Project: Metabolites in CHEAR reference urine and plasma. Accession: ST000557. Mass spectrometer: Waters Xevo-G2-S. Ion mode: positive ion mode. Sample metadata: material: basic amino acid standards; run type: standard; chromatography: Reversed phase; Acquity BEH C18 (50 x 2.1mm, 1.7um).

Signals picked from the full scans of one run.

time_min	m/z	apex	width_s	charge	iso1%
2.82	397.186	3.0e2	13	-	-
2.82	173.080	2.9e2	18	-	-
2.82	585.040	2.8e2	6	-	-
2.82	205.966	2.1e2	8	-	-
2.84	290.015	1.6e3	9	-	-
2.84	182.989	1.1e3	9	-	-
2.84	175.032	8.3e2	8	-	-
2.84	182.973	7.0e2	8	-	-
2.84	273.029	6.9e2	7	-	-
2.84	159.968	6.3e2	20	-	-
2.84	556.040	3.7e2	11	-	-
2.84	114.970	2.9e2	10	-	-
2.84	597.081	2.8e2	8	-	-
2.86	118.082	1.2e3	6	-	-
2.86	1113.576	1.0e3	12	-	-
2.86	279.110	6.9e2	12	-	-
2.86	1133.488	5.9e2	10	1	51
2.86	269.993	5.4e2	18	-	-
2.86	579.225	3.4e2	10	-	-
2.86	236.040	3.3e2	14	-	-
2.86	191.047	3.2e2	18	-	-
2.86	297.628	2.8e2	18	-	-
2.87	130.967	9.5e2	28	-	-
2.87	557.211	8.1e2	12	-	-
2.87	90.526	5.6e2	40	-	-
2.87	296.010	4.2e2	8	-	-
2.87	556.097	3.7e2	9	-	-
2.87	254.994	2.7e2	5	-	-
2.89	273.045	1.3e3	13	-	-
2.89	1133.512	1.2e3	11	-	-
2.89	1112.473	7.4e2	29	-	-
2.89	172.957	7.0e2	13	-	-
2.89	139.992	6.9e2	9	-	-
2.89	575.232	6.2e2	5	-	-
2.89	195.527	5.8e2	14	-	-
2.89	274.007	5.4e2	5	-	-
2.89	194.023	4.9e2	9	-	-
2.89	556.056	3.9e2	10	-	-
2.89	1133.584	3.6e2	4	-	-
2.89	191.053	3.3e2	10	-	-
2.89	601.034	3.2e2	12	-	-
2.89	351.979	3.2e2	10	-	-
2.89	575.741	3.1e2	16	-	-
2.89	502.101	3.0e2	6	-	-
2.89	377.044	2.9e2	5	-	-
2.91	579.249	1.3e3	7	-	-
2.91	143.996	1.0e3	9	-	-
2.91	390.046	6.9e2	12	-	-
2.91	1113.497	4.7e2	17	-	-
2.91	148.978	4.6e2	38	-	-
2.91	144.998	4.0e2	7	-	-
2.91	1114.587	2.4e2	24	-	-
2.91	388.053	2.0e2	5	-	-
2.92	279.085	1.4e3	8	-	-
2.92	171.104	5.3e2	19	-	-
2.92	1113.617	3.6e2	6	-	-
2.92	600.235	3.0e2	7	-	-
2.92	301.534	3.0e2	8	-	-
2.92	155.069	2.9e2	19	-	-
2.92	250.069	2.6e2	9	-	-
2.94	558.302	1.2e3	6	-	-
2.94	238.046	1.2e3	10	-	-
2.94	255.005	1.1e3	8	-	-
2.94	1133.542	7.7e2	10	-	-
2.94	557.187	6.1e2	22	-	-
2.94	251.059	5.7e2	13	-	-
2.94	236.946	4.3e2	17	-	-
2.94	253.042	3.5e2	7	-	-
2.94	183.019	3.2e2	8	-	-
2.94	1135.514	3.1e2	6	-	-
2.94	269.963	2.7e2	9	-	-
2.94	255.944	2.6e2	12	-	-
2.94	125.967	2.6e2	22	-	-
2.96	501.112	1.6e3	18	-	-
2.96	372.057	6.4e2	8	-	-
2.96	146.062	5.5e2	7	-	-
2.96	390.091	4.1e2	15	-	-
2.96	291.027	3.4e2	14	-	-
2.96	341.963	2.8e2	8	-	-
2.96	303.896	2.4e2	7	-	-
2.96	182.510	2.3e2	8	-	-
2.98	372.063	8.2e2	17	-	-
2.98	102.037	8.0e2	12	-	-
2.98	159.968	6.1e2	15	-	-
2.98	156.085	4.7e2	8	-	-
2.98	168.083	4.6e2	6	-	-
2.98	386.958	2.8e2	10	-	-
2.98	168.013	2.7e2	6	-	-
2.98	279.031	2.6e2	6	-	-
3.00	194.116	1.2e3	23	-	-
3.00	275.055	1.1e3	20	-	-
3.00	340.961	5.8e2	14	-	-
3.00	135.992	3.8e2	17	-	-
3.00	327.992	2.8e2	9	-	-
3.00	381.985	2.2e2	11	-	-
3.01	273.032	1.2e3	20	-	-
3.01	271.048	1.0e3	14	-	-
3.01	1111.483	4.0e2	7	-	-
3.01	174.961	3.9e2	10	-	-
3.01	237.002	3.0e2	12	-	-
3.01	186.980	2.9e2	19	-	-
3.01	256.017	2.6e2	8	-	-
3.01	286.875	2.6e2	8	-	-
3.01	598.088	2.0e2	7	-	-
3.03	194.107	6.8e2	8	-	-
3.03	175.030	5.9e2	10	-	-
3.03	236.071	5.6e2	15	-	-
3.03	340.954	5.0e2	8	-	-
3.03	391.069	4.6e2	15	-	-
3.03	291.032	4.1e2	8	-	-
3.03	177.964	4.1e2	19	-	-
3.03	503.129	2.8e2	12	-	-
3.03	96.960	1.9e2	11	-	-
3.05	182.986	1.5e3	11	-	-
3.05	1111.593	1.4e3	13	-	-
3.05	154.072	5.2e2	9	-	-
3.05	559.288	5.0e2	11	-	-
3.05	391.078	4.6e2	34	-	-
3.05	579.277	4.3e2	8	-	-
3.05	171.149	4.1e2	8	-	-
3.05	388.038	3.7e2	21	-	-
3.05	158.008	3.6e2	10	-	-
3.05	166.995	2.6e2	4	-	-
3.05	343.962	2.5e2	8	-	-
3.05	195.117	2.4e2	9	-	-
3.06	141.955	6.0e2	11	-	-
3.06	391.048	3.2e2	6	-	-
3.06	293.854	3.0e2	15	-	-
3.06	399.025	3.0e2	8	-	-
3.06	1134.535	2.5e2	9	-	-
3.08	547.090	4.1e2	20	-	-
3.08	173.116	4.1e2	16	-	-
3.08	292.018	3.1e2	16	-	-
3.08	195.548	2.5e2	9	-	-
3.08	278.518	2.4e2	9	-	-
3.10	501.102	8.7e2	12	-	-
3.10	118.076	5.6e2	7	-	-
3.10	184.035	5.3e2	8	-	-
3.10	186.017	3.9e2	7	-	-
3.10	81.522	3.2e2	7	-	-
3.10	604.074	2.0e2	7	-	-
3.10	183.015	2.0e2	6	-	-
3.12	174.957	7.9e2	21	-	-
3.12	252.012	7.3e2	6	-	-
3.12	501.093	6.6e2	7	-	-
3.12	312.018	6.1e2	10	-	-
3.12	236.077	5.4e2	26	-	-
3.12	178.129	4.4e2	9	-	-
3.12	171.100	3.1e2	14	-	-
3.12	481.257	3.1e2	8	-	-
3.12	303.889	2.7e2	8	-	-
3.12	96.963	2.5e2	12	-	-
3.14	273.042	1.3e3	20	-	-
3.14	172.961	6.3e2	4	-	-
3.14	184.144	5.3e2	5	-	-
3.14	257.009	4.8e2	10	-	-
3.14	168.081	4.6e2	10	-	-
3.14	154.989	3.3e2	17	-	-
3.14	237.007	3.1e2	16	-	-
3.14	137.966	3.1e2	8	-	-
3.14	182.514	2.6e2	8	-	-
3.14	280.045	2.5e2	13	-	-
3.14	1135.539	2.3e2	7	-	-
3.15	157.088	1.1e3	9	-	-
3.15	280.102	5.6e2	10	-	-
3.15	275.061	4.5e2	5	-	-
3.15	350.954	4.5e2	6	-	-
3.15	186.984	3.1e2	20	-	-
3.15	340.947	3.1e2	10	-	-
3.15	176.952	2.9e2	17	-	-
3.15	351.976	2.7e2	9	-	-
3.15	594.221	2.2e2	8	-	-
3.15	301.073	2.2e2	7	-	-
3.17	301.530	4.1e2	13	-	-
3.17	138.991	4.1e2	13	-	-
3.17	597.056	4.0e2	15	-	-
3.17	303.882	4.0e2	7	-	-
3.17	251.982	3.9e2	7	-	-
3.17	252.000	3.8e2	8	-	-
3.17	275.014	2.1e2	9	-	-
3.19	253.019	2.9e2	10	-	-
3.19	195.036	2.9e2	13	-	-
3.20	168.084	4.7e2	16	-	-
3.20	196.510	4.5e2	14	-	-
3.20	158.935	4.3e2	4	-	-
3.20	327.986	3.0e2	11	-	-
3.20	217.105	2.8e2	15	-	-
3.20	557.166	1.9e2	5	-	-
3.22	184.988	6.2e2	8	-	-
3.22	376.935	4.2e2	15	-	-
3.22	341.969	4.0e2	15	-	-
3.22	222.111	3.3e2	8	-	-
3.22	182.968	3.0e2	23	-	-
3.22	280.113	2.5e2	9	-	-
3.22	413.093	2.0e2	10	-	-
3.22	191.053	1.9e2	10	-	-
3.22	503.142	1.8e2	8	-	-
3.24	259.026	1.1e3	6	-	-
3.24	525.110	6.6e2	11	-	-
3.24	376.931	5.3e2	11	-	-
